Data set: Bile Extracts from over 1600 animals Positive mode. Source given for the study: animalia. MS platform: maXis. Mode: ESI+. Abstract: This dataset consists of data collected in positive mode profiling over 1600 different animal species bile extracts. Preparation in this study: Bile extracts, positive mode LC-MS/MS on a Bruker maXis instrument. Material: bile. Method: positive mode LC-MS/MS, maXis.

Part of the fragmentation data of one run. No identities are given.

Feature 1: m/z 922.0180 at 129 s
922.0132,100% 729.8554,5% 677.9534,5% 632.0988,4% 622.0363,9% 441.9943,5% 301.1479,5% 221.0705,11%

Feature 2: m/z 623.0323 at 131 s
623.0320,96% 558.0167,34% 541.0106,12% 540.0061,100% 477.9894,38% 475.9918,24% 457.9853,9% 455.9849,19% 415.9738,13% 413.9780,15% 393.9699,24% 351.9615,8% 331.9519,14% 289.9422,8%

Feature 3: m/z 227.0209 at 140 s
227.0202,23% 217.1564,17% 210.9849,39% 193.9845,17% 192.9796,100% 172.0087,41% 168.0733,21% 148.9765,15% 140.0742,16%

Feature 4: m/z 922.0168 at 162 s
922.0185,100% 468.1448,5% 399.1213,9% 303.0680,7% 302.0805,19% 301.1423,5% 301.0723,63% 301.0356,8% 293.1458,4% 242.8983,4%

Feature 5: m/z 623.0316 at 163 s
623.0336,84% 558.0185,34% 541.0086,13% 540.0070,100% 477.9910,39% 475.9913,21% 457.9846,7% 455.9866,20% 415.9714,13% 413.9766,15% 393.9718,27% 351.9592,9% 331.9535,13% 289.9430,9%

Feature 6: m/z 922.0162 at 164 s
922.0118,100% 428.2014,5% 402.1068,5% 400.1076,5% 399.1263,29% 399.0721,6% 378.1438,6% 377.1429,7% 302.0803,10% 301.0730,50% 301.0137,7% 273.0827,5% 204.0952,6% 112.0692,6%

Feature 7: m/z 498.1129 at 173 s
278.0482,4% 277.0330,17% 276.9984,4% 275.1331,4% 247.1294,5% 234.0812,8% 198.0885,10% 197.0810,100% 196.0713,12% 192.0697,6% 182.0574,6% 181.0811,3% 154.0635,6% 126.0269,5%

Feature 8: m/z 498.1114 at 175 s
293.1457,8% 278.0392,11% 277.0398,18% 234.0856,9% 198.0882,6% 197.0801,100% 197.0308,6% 196.0693,12% 189.1241,7% 182.0469,7% 156.0754,6% 154.0649,6% 126.0250,12% 109.0687,7%

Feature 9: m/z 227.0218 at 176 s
218.9918,20% 210.9906,32% 193.9864,18% 193.9435,18% 192.9825,100% 181.1060,18%

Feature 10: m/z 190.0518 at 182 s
190.0490,100% 172.0392,20% 159.0985,5% 154.9713,4% 147.0610,5% 144.0436,29% 128.0738,5% 128.0099,4% 120.0474,4% 117.0384,4% 116.0510,14% 110.0741,4%

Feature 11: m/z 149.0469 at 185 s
140.9621,15% 134.0171,31% 133.0489,14% 133.0132,100% 132.9881,13% 118.0506,13% 116.0050,21% 115.0031,45%

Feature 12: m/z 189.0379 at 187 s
171.0228,1% 170.0353,12% 169.0351,100% 168.0574,2% 167.0551,21% 157.0042,1% 152.0110,2% 151.0238,16% 150.0432,2% 149.0448,4% 149.0261,2% 144.0404,1% 133.0172,13% 115.0081,2%

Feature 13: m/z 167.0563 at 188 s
163.0579,9% 156.9972,12% 153.0184,11% 152.0299,16% 151.0234,100% 150.9612,7% 150.0439,7% 136.0975,6% 135.0180,13% 134.0157,10% 133.0148,75% 129.1018,7% 107.0866,7% 104.9857,7%

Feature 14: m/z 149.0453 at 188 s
149.0475,11% 135.0123,9% 134.0083,18% 133.0143,100% 119.0609,17% 118.0659,14% 116.9896,14% 116.0100,9% 115.0052,49% 110.0774,11%

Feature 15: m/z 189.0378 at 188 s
187.0897,1% 187.0464,1% 171.0291,3% 170.0378,15% 169.0356,100% 168.9944,3% 168.0430,2% 167.0558,22% 152.0263,4% 151.0243,18% 150.9681,2% 149.0502,2% 133.0158,8% 105.0730,1%

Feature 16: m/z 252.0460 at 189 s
249.0142,15% 232.9901,19% 232.0121,19% 231.0119,100% 229.0281,16% 228.0401,13% 227.0365,95% 213.0020,5% 211.0271,6% 209.0222,8% 205.1297,6% 194.9880,8% 191.0092,8% 109.0715,5%

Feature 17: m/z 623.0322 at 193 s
623.0328,90% 558.0176,38% 541.0077,12% 540.0063,100% 477.9882,45% 475.9922,25% 455.9821,20% 415.9710,15% 413.9765,16% 395.9680,6% 393.9716,25% 351.9598,10% 331.9529,13% 289.9454,7%

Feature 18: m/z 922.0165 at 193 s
922.0132,100% 920.3703,5% 908.2506,4% 789.9844,5% 751.2964,4% 677.9592,6% 656.1478,4% 620.1692,4% 562.1988,4% 504.2126,4% 360.2386,4% 321.1276,4% 229.1262,4% 203.1473,4%

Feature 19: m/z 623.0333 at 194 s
623.0333,87% 558.0193,35% 541.0095,11% 540.0074,100% 477.9878,33% 475.9920,22% 455.9892,23% 415.9731,12% 413.9781,14% 393.9694,26% 353.9563,7% 351.9603,9% 331.9562,13% 289.9425,9%

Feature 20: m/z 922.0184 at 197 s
922.0095,100% 910.2955,5% 789.9911,7% 789.9453,5% 786.4555,4% 712.3859,4% 643.9833,4% 641.3148,4% 516.4271,4% 505.0954,5% 388.1233,4% 345.1622,4% 298.0721,5% 261.0138,10%

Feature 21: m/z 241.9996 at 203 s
218.9835,13% 218.0935,6% 217.0793,15% 216.0771,98% 200.0868,13% 199.0666,5% 198.0655,54% 198.0341,5% 190.9917,11% 190.1001,6% 172.0884,100% 170.0687,11% 145.0757,19% 130.0663,8%

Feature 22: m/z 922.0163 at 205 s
922.0132,100% 840.9875,5% 758.2043,5% 449.9464,5% 303.0335,5% 301.1313,6% 287.1483,5% 275.0279,7% 263.0103,5% 261.0065,7% 235.0140,7% 218.9781,5% 192.1452,5% 165.0006,5%

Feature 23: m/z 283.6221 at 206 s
271.2098,17% 261.0062,15% 236.9521,15% 235.9693,18% 234.0170,11% 233.0090,37% 220.9800,43% 219.9844,34% 218.9857,100% 213.9715,11% 198.9929,13% 197.9890,28% 190.9888,19% 190.9566,18%

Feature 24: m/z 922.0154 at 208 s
922.0158,100% 879.2367,4% 748.9096,6% 683.6391,4% 570.0031,4% 558.8799,4% 335.0921,5% 305.0313,4% 262.0074,5% 261.0018,23% 235.0183,4% 234.9380,4% 218.9877,15% 199.9476,5%

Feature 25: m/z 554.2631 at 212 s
554.2621,100% 538.2526,7% 537.2612,11% 536.2516,29% 520.2424,10% 519.2404,12% 518.2431,40% 502.2263,9% 501.2368,8% 500.2284,20% 500.1800,4% 484.2155,8% 483.2204,11% 482.2223,31%

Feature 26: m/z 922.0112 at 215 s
922.0164,100% 896.5294,7% 752.3420,8% 686.2181,7% 686.0127,8% 627.4131,9% 622.0557,10% 615.1912,7% 595.6011,8% 522.4216,7% 391.0011,7% 263.0045,11% 261.0143,9% 228.0981,7%

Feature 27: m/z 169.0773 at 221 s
169.0773,100% 167.0703,2% 143.0695,2% 142.0630,6% 115.0531,14% 110.0731,2% 109.0899,1%

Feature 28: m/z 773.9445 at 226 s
517.3016,4% 516.2978,11% 500.2895,3% 499.2896,9% 498.2869,29% 482.2773,4% 481.2798,13% 480.2766,43% 464.2682,9% 463.2690,29% 462.2659,100% 338.2549,4% 337.2514,16% 319.2410,2%

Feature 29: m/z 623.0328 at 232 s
623.0318,97% 558.0169,27% 541.0081,11% 540.0043,100% 477.9899,36% 475.9935,20% 457.9833,7% 455.9886,21% 415.9695,14% 413.9756,14% 393.9716,19% 351.9600,10% 331.9559,9% 289.9437,6%

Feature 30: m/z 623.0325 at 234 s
623.0306,98% 558.0144,36% 541.0090,13% 540.0048,100% 478.9847,6% 477.9888,40% 475.9936,21% 455.9846,19% 415.9743,15% 413.9767,15% 393.9701,20% 351.9611,9% 331.9543,13% 289.9460,6%
